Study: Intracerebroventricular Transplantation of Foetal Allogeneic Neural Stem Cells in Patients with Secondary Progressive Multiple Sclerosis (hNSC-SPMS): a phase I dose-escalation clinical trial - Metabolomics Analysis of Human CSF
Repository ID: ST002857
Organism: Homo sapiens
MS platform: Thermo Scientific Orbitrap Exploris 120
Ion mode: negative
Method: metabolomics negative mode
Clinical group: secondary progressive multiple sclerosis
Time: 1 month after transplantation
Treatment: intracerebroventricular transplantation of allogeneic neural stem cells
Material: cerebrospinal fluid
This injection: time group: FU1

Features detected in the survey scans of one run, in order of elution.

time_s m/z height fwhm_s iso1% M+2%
37 290.0882 1.7e5 2 - -
37 836.6746 1.6e5 3 103 -
37 498.9907 1.6e5 2 - -
37 499.6558 1.3e5 2 - -
37 802.6700 1.3e5 2 - -
37 245.1143 9.2e4 3 - -
37 134.0346 6.9e4 2 - -
37 233.0778 6.8e4 2 - -
38 499.0896 4.4e5 5 28 -
38 193.0352 3.6e5 3 - -
38 202.0723 3.2e5 4 - -
38 573.1085 3.1e5 5 - -
38 231.0987 2.1e5 3 - -
38 423.0740 1.6e5 3 - -
38 692.6696 1.5e5 1 - -
38 199.8051 1.5e5 3 - -
38 229.0119 1.2e5 2 - -
38 783.0052 1.1e5 2 - -
38 785.6681 1.0e5 3 - -
38 658.6654 1.0e5 3 - -
38 177.0405 9.5e4 4 - -
38 515.9926 9.4e4 2 - -
38 393.2776 8.9e4 3 - -
38 201.0708 8.1e4 3 - -
38 874.6733 7.2e4 1 - -
38 500.3219 7.1e4 2 - -
38 642.9946 7.0e4 2 - -
38 480.6569 6.6e4 2 - -
38 721.1466 6.4e4 3 - -
38 274.1045 1.2e6 3 11 -
38 176.0282 9.8e5 3 - -
38 147.0299 6.8e5 3 - -
38 840.0035 2.5e5 2 - -
38 333.0594 2.3e5 3 - -
38 572.1121 2.2e5 3 - -
38 241.0119 1.7e5 3 - -
38 230.0671 1.7e5 4 - -
38 784.3371 1.6e5 1 - -
38 640.9989 1.6e5 2 - -
38 288.7784 1.5e5 3 49 -
38 123.9493 1.4e5 2 - -
38 248.0235 1.3e5 1 - -
38 552.6589 1.3e5 1 - -
38 132.0303 1.3e5 2 - -
38 874.0076 1.2e5 2 - -
38 99.0088 1.1e5 4 - -
38 180.9005 1.1e5 3 - -
38 551.9944 1.1e5 2 - -
38 659.3316 1.0e5 1 - -
38 279.5665 8.7e4 3 - -
38 462.9894 8.6e4 2 - -
38 329.4828 8.4e4 3 - -
38 367.2433 8.3e4 3 - -
38 786.3338 8.3e4 2 - -
38 875.3360 8.2e4 2 - -
38 254.0783 8.2e4 2 - -
38 103.0037 7.9e4 2 - -
38 428.9853 7.9e4 1 - -
38 425.0803 7.6e4 3 - -
38 189.0518 7.4e4 2 - -
38 464.9862 7.3e4 2 - -
38 463.9872 6.8e4 1 - -
38 191.0559 1.3e6 2 10 -
38 179.0561 9.1e5 3 8 -
38 105.0194 8.3e5 2 - -
38 75.0088 4.8e5 4 - -
38 267.0722 3.9e5 3 - -
38 140.9759 3.8e5 3 - -
38 72.9431 3.3e5 3 - -
38 193.9789 2.3e5 2 - -
38 694.6671 2.2e5 2 - -
38 89.9697 1.9e5 3 - -
38 839.3377 1.7e5 2 - -
38 195.8109 1.7e5 3 - -
38 785.0026 1.5e5 2 - -
38 225.0615 1.3e5 3 - -
38 766.0029 1.2e5 2 - -
38 835.0109 1.1e5 2 - -
38 307.1148 1.0e5 3 - -
38 356.9828 8.9e4 1 - -
38 82.9719 8.8e4 3 - -
38 676.9990 8.5e4 2 - -
38 383.4845 7.3e4 1 - -
38 167.8344 1.3e6 4 6 13
38 70.9461 4.7e5 3 - -
38 142.9729 4.0e5 3 - -
38 195.9760 3.5e5 3 - -
38 836.0092 2.9e5 2 58 93
38 87.9726 2.8e5 2 - -
38 170.8294 2.6e5 3 - -
38 695.3325 1.9e5 2 - -
38 296.0380 1.6e5 2 - -
38 873.3418 1.3e5 2 - -
38 837.5069 1.3e5 2 - -
38 344.0753 1.2e5 2 - -
38 693.3351 1.0e5 2 - -
38 872.6762 1.0e5 2 - -
38 261.0287 9.3e4 2 - -
38 782.3404 8.8e4 2 - -
38 180.8596 8.6e4 1 - -
38 426.9881 7.5e4 2 - -
38 250.9761 7.1e4 1 - -
39 497.0928 7.7e5 4 41 -
39 571.1116 5.7e5 4 - -
39 248.9658 2.5e5 1 - -
39 168.9142 2.3e5 1 - -
39 574.1093 1.4e5 3 - -
39 262.7841 1.2e6 1 - -
39 204.8254 7.9e5 1 - -
39 182.9472 7.1e5 2 - -
39 154.9337 5.4e5 1 - -
39 646.1309 1.6e5 4 - -
39 160.8421 1.4e5 2 - -
39 501.0876 9.3e4 1 - -
40 284.7750 1.3e6 1 - -
40 192.9886 3.2e5 1 - -
40 286.7720 9.2e5 1 - -
40 260.9792 5.7e5 1 - -
40 108.9020 4.1e5 1 - -
40 124.9914 3.4e5 4 - -
40 205.0175 7.1e5 1 - -
40 78.9189 6.8e5 11 - -
40 184.9599 7.4e5 1 - -
40 267.0723 6.9e5 2 - -
40 581.0431 6.0e5 1 - -
40 128.0353 5.8e5 1 - -
41 701.0230 1.2e6 1 - -
41 358.9948 1.1e6 1 - -
41 177.0405 1.1e6 1 - -
41 267.0462 1.0e6 1 - -
41 213.0172 1.0e6 1 - -
41 309.0681 9.9e5 1 - -
41 276.9918 8.4e5 1 - -
41 440.9982 7.5e5 2 - -
41 523.0015 6.5e5 2 - -
41 879.0447 6.2e5 1 - -
41 200.0540 4.9e5 1 - -
41 714.9557 4.4e5 1 - -
41 307.0646 4.0e5 1 - -
41 541.0614 2.8e5 1 - -
41 912.9538 2.2e5 2 - -
41 797.0420 1.1e6 1 - -
41 391.0711 1.1e6 1 - -
41 403.0834 1.0e6 1 - -
41 325.1254 9.7e5 1 - -
41 485.0032 9.2e5 1 - -
41 403.0001 9.2e5 1 - -
41 473.0742 8.5e5 1 - -
41 343.0622 7.6e5 1 - -
41 213.0493 6.8e5 1 - -
41 555.0772 6.7e5 1 - -
41 567.0065 6.4e5 1 - -
41 118.0510 5.7e5 1 - -
41 159.0299 5.6e5 1 - -
41 235.0200 5.3e5 1 - -
41 73.0295 4.6e5 2 - -
41 83.0251 3.8e5 2 - -
41 903.0052 3.7e5 1 - -
41 211.0822 3.6e5 1 - -
41 125.0244 3.5e5 1 - -
41 470.9878 3.3e5 1 - -
41 806.9871 3.2e5 4 - -
41 377.0553 3.2e5 1 - -
41 459.0587 3.1e5 1 - -
41 687.0075 2.9e5 1 - -
41 183.0275 2.8e5 2 - -
41 589.0719 2.8e5 1 - -
41 731.0334 2.7e5 1 - -
41 170.0435 2.4e5 2 - -
41 695.0373 2.1e5 1 - -
41 212.0653 1.4e6 1 - -
41 738.9999 1.1e6 8 27 -
41 821.0031 1.0e6 1 - -
41 88.0404 8.8e5 1 - -
41 130.0622 7.2e5 1 - -
41 724.9844 5.8e5 3 - -
41 95.0139 3.4e5 2 - -
41 577.0098 3.2e5 7 - -
41 413.0531 3.0e5 2 - -
41 74.0248 3.0e5 7 - -
41 388.9844 2.9e5 2 - -
41 710.9686 2.6e5 2 - -
41 317.0231 2.3e5 2 - -
41 102.0561 2.0e5 1 - -
41 97.0295 1.5e5 1 - -
41 297.1191 7.9e5 1 - -
41 154.0622 6.4e5 1 - -
41 121.0507 4.9e5 1 - -
41 249.0469 2.3e5 3 - -
42 201.0350 8.5e5 1 - -
42 85.0295 1.3e6 1 - -
42 255.0122 1.2e6 1 - -
42 145.0142 1.1e6 1 - -
42 337.0154 1.0e6 1 - -
42 191.0198 7.9e5 1 - -
42 245.0641 7.2e5 1 - -
42 197.0431 6.9e5 1 - -
42 165.0769 6.8e5 1 - -
42 294.0936 5.9e5 1 - -
42 83.0139 5.4e5 1 - -
42 157.0870 5.1e5 1 - -
42 353.0725 4.8e5 1 - -
42 184.0591 3.4e5 1 - -
42 197.0675 2.8e5 1 - -
42 628.9652 2.6e5 3 - -
42 171.1027 2.2e5 1 - -
42 682.9746 5.2e5 7 - -
42 316.9844 3.0e5 7 - -
42 98.0248 2.7e5 37 - -
42 546.9623 2.4e5 4 - -
42 672.9913 2.4e5 3 - -
42 221.0667 2.2e5 2 - -
42 93.0013 1.7e5 2 - -
43 591.0249 1.2e6 8 - -
43 495.0061 9.2e5 8 18 -
43 642.9811 9.0e5 5 - -
43 164.0717 7.4e5 2 - -
43 748.9452 4.8e5 7 - -
43 567.0274 4.4e5 4 - -
43 246.0748 4.0e5 2 - -
43 702.9710 3.1e5 3 - -
43 649.0301 2.8e5 4 - -
43 764.9760 2.8e5 7 - -
43 398.9875 2.7e5 8 - -
43 754.9944 2.5e5 3 - -
43 590.9891 2.5e5 3 - -
43 549.0144 2.4e5 3 - -
43 525.0167 2.1e5 4 - -
43 452.9957 2.0e5 2 - -
43 480.9907 1.6e5 3 - -
43 590.9407 1.5e5 3 - -
43 836.9978 1.5e5 2 - -
43 299.0987 1.4e5 2 - -
43 478.9748 1.3e6 8 - -
43 518.9674 7.0e5 8 - -
43 467.0112 6.2e5 4 - -
43 370.9924 3.2e5 3 - -
43 288.9894 2.9e5 4 - -
43 572.9754 2.8e5 3 - -
43 740.9787 2.6e5 3 - -
43 464.9592 2.2e5 6 - -
43 382.9560 2.2e5 2 - -
43 667.9683 2.0e5 1 - -
43 100.9336 2.0e5 3 - -
43 248.9968 1.3e6 6 - -
43 303.0051 1.3e6 5 - -
43 668.9775 7.8e5 3 - -
43 600.9710 6.7e5 7 - -
43 884.9564 6.6e5 6 - -
43 591.9472 5.7e5 6 - -
43 926.9670 5.0e5 6 - -
43 558.9612 4.9e5 6 - -
43 538.9649 4.6e5 6 - -
43 661.9695 3.9e5 6 - -
43 533.9862 3.7e5 7 - -
43 860.9951 3.4e5 3 - -
43 490.9725 3.0e5 3 - -
43 734.4416 2.7e5 6 - -
43 648.4735 2.6e5 2 - -
43 386.9430 2.4e5 6 - -
43 689.4754 2.4e5 5 - -
43 628.9811 2.3e5 6 - -
43 779.9965 1.8e5 4 - -
43 822.9820 1.7e5 3 - -
43 443.0136 1.7e5 3 - -
43 794.9867 1.5e5 1 - -
43 762.9609 1.4e6 6 - -
43 696.9890 1.3e6 7 - -
43 166.9938 1.3e6 8 - -
43 802.9534 9.1e5 6 - -
43 599.9613 7.0e5 6 - -
43 744.9116 6.8e5 6 - -
43 620.9680 5.5e5 3 - -
43 632.9488 5.4e5 6 - -
43 553.9881 4.5e5 6 - -
43 624.9319 3.1e5 6 - -
43 512.9869 3.0e5 5 - -
43 788.9372 3.0e5 6 - -
43 221.0020 2.6e5 4 - -
43 755.9529 2.5e5 6 - -
43 544.9635 2.2e5 3 - -
43 408.9693 2.1e5 5 - -
43 722.4611 2.0e5 6 - -
43 654.9619 1.6e5 1 - -
43 578.9550 1.6e5 4 - -
43 822.0062 1.5e5 3 - -
44 606.9706 1.2e6 6 40 -
44 143.0212 8.6e5 7 - -
44 844.9639 8.5e5 7 21 -
44 411.9907 7.6e5 7 - -
44 442.9926 7.1e5 7 - -
44 712.9348 5.8e5 6 - -
44 584.9392 4.9e5 7 - -
44 164.9781 4.8e5 6 - -
44 278.9865 3.9e5 7 - -
44 603.9279 3.6e5 6 - -
44 594.9613 3.4e5 6 - -
44 635.9909 3.2e5 6 - -
44 124.0016 3.1e5 9 - -
44 736.9243 3.1e5 6 - -
44 585.9652 3.0e5 3 - -
44 157.0119 2.9e5 5 - -
44 369.9801 2.6e5 8 - -
44 660.9568 2.5e5 4 - -
44 870.9400 2.5e5 6 - -
44 428.9769 2.2e5 7 - -
44 567.9860 2.2e5 1 - -
44 658.9759 2.0e5 6 - -
44 861.9169 2.0e5 2 - -
44 244.9631 1.9e5 4 - -
44 494.9950 1.9e5 7 - -
44 561.9814 1.8e5 5 - -
44 476.9574 1.6e5 2 - -
44 256.2364 1.5e5 1 - -
44 264.0158 6.3e5 7 - -
44 666.9423 6.1e5 6 - -
44 966.9591 2.8e5 6 - -
44 597.9459 2.6e5 3 - -
44 729.9750 2.6e5 6 - -
44 576.9519 2.4e5 8 - -
44 701.4558 2.3e5 6 - -
44 332.0034 2.3e5 3 - -
44 754.4380 2.3e5 6 - -
44 553.0118 2.1e5 8 - -
44 894.9019 1.9e5 5 - -
44 479.9783 1.9e5 7 - -
44 654.9790 1.8e5 2 - -
44 974.8894 1.6e5 2 - -
44 638.9473 1.3e6 7 - -
44 91.0221 1.1e6 6 - -
44 75.0088 1.0e6 7 - -
44 590.9676 7.2e5 7 - -
44 548.9569 5.6e5 7 - -
44 673.9501 4.9e5 4 - -
44 640.9640 4.6e5 6 - -
44 614.9581 4.1e5 5 - -
44 820.9169 3.4e5 3 - -
44 326.9663 2.7e5 4 - -
44 697.9935 2.7e5 7 - -
44 778.9347 2.7e5 7 - -
44 686.9359 2.7e5 2 - -
44 787.4238 2.4e5 2 - -
44 196.9833 2.4e5 2 - -
44 414.0065 2.4e5 6 - -
44 592.0283 2.3e5 8 - -
44 546.9786 1.8e5 5 - -
44 191.0198 1.4e5 14 - -
44 721.9592 6.4e5 6 - -
44 830.9484 3.5e5 6 - -
44 712.9061 2.5e5 5 - -
44 850.8758 2.3e5 6 - -
44 608.9006 2.0e5 2 - -
44 626.9667 1.8e5 5 - -
44 681.9365 1.7e5 2 - -
44 635.9048 1.6e5 3 - -
45 569.9338 5.7e5 6 - -
45 606.9419 4.5e5 3 - -
45 654.9213 3.6e5 7 - -
45 451.9834 3.4e5 7 - -
45 690.9037 3.0e5 2 - -
45 779.9147 2.8e5 6 - -
45 782.9575 2.5e5 7 - -
45 475.9503 2.5e5 6 - -
45 854.9092 2.3e5 6 - -
45 672.4347 2.2e5 5 - -
45 525.4691 2.0e5 5 - -
45 630.9029 2.0e5 2 - -
45 932.8784 1.9e5 5 - -
45 190.9550 1.8e5 5 - -
45 668.9373 1.8e5 4 - -
45 876.9135 1.8e5 5 - -
45 127.0378 1.7e5 7 - -
45 750.8941 1.6e5 2 - -
45 704.9191 1.2e6 6 34 -
45 826.9146 5.7e5 6 - -
45 696.9324 4.4e5 4 - -
45 589.9302 4.3e5 6 - -
45 528.9323 4.2e5 5 52 -
45 524.9956 4.0e5 7 - -
45 483.9657 3.9e5 5 - -
45 570.9419 3.9e5 5 - -
45 581.9146 3.4e5 5 - -
45 619.4529 3.1e5 5 - -
45 772.9064 3.0e5 6 64 -
45 738.9134 2.7e5 6 - -
45 611.4373 2.6e5 4 - -
45 860.9374 2.5e5 6 - -
45 743.9720 2.1e5 3 - -
45 828.9299 2.1e5 4 - -
45 842.8884 2.0e5 6 - -
45 412.9456 1.9e5 3 - -
45 314.9687 8.3e5 8 - -
45 892.8867 4.7e5 6 - -
45 950.9279 4.1e5 7 - -
45 466.9538 3.9e5 7 - -
45 565.9400 3.5e5 2 - -
45 659.9245 3.2e5 5 - -
45 558.4550 3.0e5 6 - -
45 578.4513 3.0e5 4 - -
45 601.9107 2.6e5 5 - -
